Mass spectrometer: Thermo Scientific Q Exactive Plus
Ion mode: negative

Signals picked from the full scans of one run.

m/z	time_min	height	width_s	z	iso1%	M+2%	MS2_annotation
471.2423	11.95	1.8e6	4	1	26	2
795.4769	11.98	8.1e6	3	1	47	13
453.2861	12.00	7.8e6	3	1	27	5
765.4655	12.08	3.2e6	3	1	45	11
294.6198	12.08	1.9e6	13	2	29	-
286.2391	12.08	1.4e6	2	1	17	-	C16H32NO3-
112.9857	12.08	1.9e6	53	-	-	-
483.3331	12.09	8.3e6	3	1	30	6
651.4116	12.10	1.9e6	3	1	40	10	C36H59O10-
427.1797	12.13	2.5e6	3	1	22	3	C21H31O7S-
414.1781	12.13	1.3e6	3	1	22	8
535.3645	12.15	1.4e6	2	1	35	7
515.3051	12.17	5.6e6	3	1	30	4
112.9856	12.17	1.7e6	7	-	-	-
227.1291	12.17	2.8e6	4	1	12	-
328.1623	12.20	7.9e6	3	2	38	-
657.3315	12.20	3.8e6	3	1	39	-	C33H53O11S-
311.1866	12.20	2.1e6	3	-	-	-	C17H27O5-
375.1848	12.22	2.8e6	3	1	19	-
813.5764	12.22	1.8e6	3	1	50	-
453.2857	12.23	2.8e8	4	1	28	5	C25H41O7-
815.5913	12.23	2.3e8	3	1	52	16
407.2800	12.23	1.8e8	4	1	25	4
470.2759	12.23	9.0e6	4	1	29	5
837.5983	12.23	4.8e6	4	1	54	19
492.2968	12.23	4.7e6	5	1	31	6
443.2572	12.23	2.9e6	4	1	33	32
116.9286	12.24	1.5e6	18	-	-	-
475.2677	12.25	2.4e6	7	1	26	5	C25H40NaO7-
255.0665	12.28	1.8e6	3	1	19	-	Pinocembrin, C15H12O4 [M-H]-
783.6009	12.32	6.7e6	2	1	55	16
799.5965	12.32	4.7e6	3	1	53	14
315.2542	12.32	2.8e6	3	1	19	-
437.2909	12.33	7.3e7	3	1	27	4
391.2852	12.33	7.8e6	3	1	27	4
313.2387	12.33	6.4e6	3	1	20	3	C18H33O4-
497.3487	12.33	3.1e6	3	1	32	5
116.9285	12.33	1.4e6	5	-	-	-
459.2731	12.33	1.3e6	3	1	31	4	C25H40NaO6-
549.1040	12.36	8.8e6	4	1	31	6
897.5373	12.36	4.4e6	3	1	49	15
515.3048	12.36	9.7e6	4	1	30	4	C27H47O7S-
593.1299	12.39	1.4e7	3	1	33	8
293.1760	12.39	1.9e6	4	1	18	-
591.3187	12.40	3.9e6	4	1	37	7
487.3427	12.42	4.5e6	4	1	31	5
267.1239	12.42	1.5e6	3	1	14	-	C14H19O5-
533.3484	12.43	6.5e6	4	1	34	7	C31H49O7-
683.1615	12.43	3.6e6	3	1	37	10
633.4005	12.43	3.5e6	3	1	40	9
459.2026	12.49	1.4e6	3	1	27	4
554.3486	12.50	1.3e6	2	1	36	9	C33H48NO6-
313.2386	12.51	6.8e6	3	1	20	2
112.9856	12.54	2.0e6	20	-	-	-
437.2911	12.59	7.1e6	3	1	27	4
435.2753	12.62	6.8e6	3	1	27	-
269.0821	12.66	2.4e6	3	1	17	-
424.2470	12.67	2.9e6	3	1	21	3
239.1290	12.67	2.9e6	3	1	13	-	C13H19O4-
383.0773	12.67	1.4e6	3	1	24	-	C20H15O8-
512.2993	12.70	1.3e6	3	1	26	5	LPC 14:0, C22H46NO7P [M+HCOO]-
459.2026	12.73	1.9e7	3	1	28	5
112.9856	12.73	2.7e6	22	-	-	-
939.5505	12.73	2.1e6	4	-	-	-
507.1012	12.73	1.3e6	5	1	17	-
313.2387	12.74	1.6e7	3	1	20	2
398.2549	12.74	1.7e6	3	1	25	-	C21H36NO6-
194.0823	12.75	3.4e6	4	1	11	-
929.5289	12.78	3.1e6	3	1	54	17
741.1460	12.79	1.8e6	3	1	41	13
489.1306	12.84	1.6e6	3	1	18	-
345.2106	12.84	1.5e6	3	1	19	3	C18H33O4S-
311.2230	12.88	1.4e6	4	1	19	-
723.3806	12.90	4.8e6	3	1	38	10
553.1434	12.94	1.7e6	3	1	19	2
112.9856	12.95	2.5e6	8	-	-	-
283.0977	12.96	2.5e6	2	1	17	-	C17H15O4-
315.2541	12.96	2.4e6	6	-	-	-
415.2702	12.97	2.3e6	3	1	25	4
438.2626	12.98	3.1e6	3	1	26	4
437.2906	12.99	1.9e8	4	1	27	5	C25H41O6-
783.6002	12.99	9.9e7	2	1	53	16
391.2847	12.99	2.3e7	4	1	26	3
805.5831	12.99	5.4e6	3	1	51	18
476.3016	12.99	3.9e6	5	1	33	5
116.9285	12.99	1.9e6	57	-	-	-
537.3257	12.99	1.7e6	3	1	28	-
454.2808	12.99	1.4e6	4	1	27	5
87.0663	13.01	4.0e6	3	-	-	-
1069.6890	13.01	2.3e6	3	1	62	24
535.3099	13.01	1.5e6	5	1	31	-
231.9317	13.01	1.3e6	5	-	-	-
723.3807	13.02	3.4e6	3	1	34	9
481.3533	13.03	5.3e6	3	1	30	-
459.2728	13.03	2.5e6	6	1	28	6	C25H40NaO6-
617.1550	13.03	1.6e6	3	1	21	-
434.2678	13.06	2.6e6	4	-	-	-	C21H41NO6P-
283.0977	13.07	1.3e6	2	1	16	-
315.2540	13.09	2.3e7	3	1	20	2
564.3306	13.09	2.2e7	3	1	29	6
